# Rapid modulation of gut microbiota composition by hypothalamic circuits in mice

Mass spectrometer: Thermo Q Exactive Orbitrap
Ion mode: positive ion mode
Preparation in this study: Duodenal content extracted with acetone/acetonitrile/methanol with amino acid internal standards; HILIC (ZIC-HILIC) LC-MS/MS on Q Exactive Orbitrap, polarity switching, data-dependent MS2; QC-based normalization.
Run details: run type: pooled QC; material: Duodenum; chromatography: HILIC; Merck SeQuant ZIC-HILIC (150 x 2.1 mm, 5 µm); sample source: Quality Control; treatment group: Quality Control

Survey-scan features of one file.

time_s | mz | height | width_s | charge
1311 | 396.310 | 5.0e4 | 232 | -
1311 | 123.100 | 4.5e4 | 184 | -
1314 | 114.074 | 5.2e4 | 258 | -
1314 | 83.067 | 4.3e4 | 65 | -
1321 | 114.062 | 3.0e5 | 58 | -
1321 | 121.084 | 5.6e4 | 48 | -
1340 | 114.062 | 3.1e5 | 58 | -
1340 | 114.033 | 1.0e5 | 45 | -
1340 | 166.072 | 4.0e4 | 447 | -
1343 | 144.982 | 1.2e6 | 19 | -
1343 | 114.072 | 1.2e5 | 222 | -
1343 | 174.135 | 9.3e4 | 19 | -
1346 | 141.113 | 5.2e5 | 132 | -
1346 | 226.936 | 4.7e4 | 135 | -
1349 | 104.071 | 1.2e6 | 32 | -
1349 | 130.159 | 8.9e5 | 315 | -
1349 | 168.123 | 1.6e5 | 512 | -
1349 | 110.060 | 1.2e5 | 225 | -
1349 | 213.123 | 4.8e4 | 187 | -
1349 | 172.152 | 4.6e4 | 158 | -
1349 | 166.080 | 4.3e4 | 26 | -
1349 | 138.043 | 4.0e4 | 412 | -
1353 | 197.001 | 4.2e5 | 422 | 1
1353 | 203.139 | 1.5e5 | 81 | -
1353 | 114.055 | 8.6e4 | 48 | -
1353 | 150.077 | 7.6e4 | 107 | -
1353 | 154.990 | 6.6e4 | 81 | -
1356 | 120.066 | 1.6e6 | 126 | -
1356 | 83.058 | 3.3e5 | 84 | -
1356 | 114.063 | 3.0e5 | 61 | -
1356 | 209.946 | 1.4e5 | 212 | -
1356 | 140.071 | 6.9e4 | 267 | -
1356 | 138.116 | 5.5e4 | 32 | -
1356 | 155.974 | 4.2e4 | 341 | -
1356 | 376.341 | 4.0e4 | 199 | -
1359 | 83.081 | 1.4e5 | 55 | -
1359 | 114.099 | 9.9e4 | 61 | -
1362 | 79.990 | 6.1e5 | 67 | -
1366 | 82.048 | 6.1e5 | 348 | -
1366 | 141.113 | 5.2e5 | 26 | -
1366 | 135.003 | 7.0e4 | 270 | -
1369 | 118.066 | 1.3e5 | 16 | -
1372 | 83.040 | 1.4e5 | 68 | -
1375 | 74.096 | 1.9e6 | 13 | -
1375 | 158.964 | 7.5e4 | 258 | -
1375 | 175.954 | 6.9e4 | 299 | -
1375 | 239.642 | 4.0e4 | 29 | -
1379 | 150.058 | 1.1e6 | 16 | -
1379 | 104.071 | 9.4e5 | 29 | -
1379 | 89.079 | 5.0e4 | 576 | -
1382 | 114.063 | 2.4e5 | 26 | -
1382 | 190.107 | 4.8e4 | 129 | -
1385 | 83.080 | 1.3e5 | 39 | -
1385 | 142.948 | 1.1e5 | 171 | -
1395 | 144.982 | 1.2e6 | 51 | -
1395 | 286.692 | 7.7e4 | 26 | -
1398 | 292.227 | 4.4e4 | 119 | -
1401 | 150.058 | 1.2e6 | 42 | -
1401 | 426.321 | 5.8e4 | 193 | -
1411 | 104.071 | 1.2e6 | 67 | -
1411 | 77.043 | 4.0e4 | 19 | -
1417 | 83.081 | 1.2e5 | 19 | -
1417 | 114.100 | 7.3e4 | 19 | -
1417 | 254.653 | 5.7e4 | 32 | -
1420 | 141.113 | 4.9e5 | 58 | -
1420 | 75.092 | 8.6e4 | 35 | -
1423 | 114.062 | 2.4e5 | 45 | -
1423 | 131.534 | 3.8e4 | 32 | -
1427 | 199.001 | 1.9e5 | 51 | -
1430 | 215.984 | 4.7e4 | 71 | -
1433 | 186.981 | 1.8e5 | 55 | -
1433 | 139.988 | 1.7e5 | 80 | -
1433 | 201.976 | 1.4e5 | 96 | -
1433 | 181.014 | 8.7e4 | 51 | -
1433 | 200.997 | 7.7e4 | 51 | -
1433 | 203.971 | 5.2e4 | 119 | -
1436 | 144.982 | 1.1e6 | 29 | -
1436 | 184.985 | 4.8e5 | 58 | -
1436 | 226.012 | 1.7e5 | 55 | -
1436 | 243.002 | 6.6e4 | 55 | -
1436 | 228.007 | 6.5e4 | 55 | -
1436 | 217.979 | 4.1e4 | 23 | -
1440 | 88.076 | 8.5e5 | 48 | -
1440 | 141.983 | 7.4e4 | 51 | -
1449 | 90.094 | 4.1e4 | 61 | -
1449 | 210.124 | 4.0e4 | 58 | -
1452 | 150.058 | 1.0e6 | 23 | -
1452 | 120.065 | 9.0e5 | 16 | -
1452 | 141.113 | 4.8e5 | 74 | -
1452 | 91.058 | 4.8e5 | 42 | -
1452 | 61.040 | 4.3e5 | 228 | -
1452 | 94.062 | 2.6e5 | 32 | -
1452 | 83.081 | 1.1e5 | 48 | -
1452 | 79.043 | 7.4e4 | 32 | -
1452 | 132.097 | 6.3e4 | 26 | -
1456 | 118.066 | 1.2e5 | 16 | -
1459 | 79.990 | 5.4e5 | 42 | -
1462 | 144.982 | 1.2e6 | 19 | -
1462 | 132.096 | 5.9e4 | 39 | -
1462 | 195.993 | 5.3e4 | 260 | -
